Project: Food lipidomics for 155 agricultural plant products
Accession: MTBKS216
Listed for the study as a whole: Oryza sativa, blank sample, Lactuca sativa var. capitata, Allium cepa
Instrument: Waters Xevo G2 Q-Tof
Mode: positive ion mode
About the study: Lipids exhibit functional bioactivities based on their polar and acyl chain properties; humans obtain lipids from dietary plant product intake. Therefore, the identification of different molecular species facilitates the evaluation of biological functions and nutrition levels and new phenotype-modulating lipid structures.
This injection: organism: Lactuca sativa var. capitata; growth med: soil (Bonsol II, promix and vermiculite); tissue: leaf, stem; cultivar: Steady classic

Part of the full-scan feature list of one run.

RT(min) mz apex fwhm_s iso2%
11.38 409.3814 4.9e2 6 -
11.38 167.0346 4.0e2 5 -
11.38 719.4515 3.9e2 4 -
11.39 409.3921 3.1e2 4 -
11.39 695.4464 4.4e2 1 -
11.39 715.5036 4.2e2 3 -
11.40 690.5011 1.1e3 3 -
11.40 149.0244 7.7e2 13 -
11.41 129.1023 4.6e2 3 -
11.41 338.3423 3.8e2 2 -
11.41 171.1531 3.7e2 2 -
11.41 241.2017 4.4e2 2 -
11.41 169.1366 4.2e2 2 -
11.41 190.9594 8.3e2 8 -
11.41 871.5506 8.2e2 2 -
11.41 568.4292 3.0e2 2 -
11.42 673.4889 4.6e2 2 -
11.42 207.1565 4.4e2 2 -
11.42 890.8843 3.1e2 3 -
11.43 716.5086 3.3e2 2 -
11.43 715.5163 4.9e2 5 -
11.43 409.3869 3.9e2 2 -
11.44 1196.1289 5.3e2 4 -
11.44 536.4277 3.6e2 3 -
11.44 691.5039 5.5e2 3 -
11.44 151.1259 3.2e2 3 -
11.44 188.9583 9.1e2 11 -
11.44 695.4687 5.0e2 3 -
11.44 279.0926 3.2e2 3 -
11.45 169.1353 5.8e2 3 -
11.45 712.4311 3.1e2 1 -
11.45 118.0863 4.1e2 2 -
11.45 893.5381 3.5e2 2 -
11.46 392.2855 6.8e2 2 -
11.46 111.0934 3.8e2 2 -
11.47 758.5871 3.2e2 3 -
11.47 716.5089 5.6e2 2 -
11.47 169.1326 4.8e2 2 -
11.47 183.1470 3.3e2 7 -
11.48 1195.1161 6.5e2 5 -
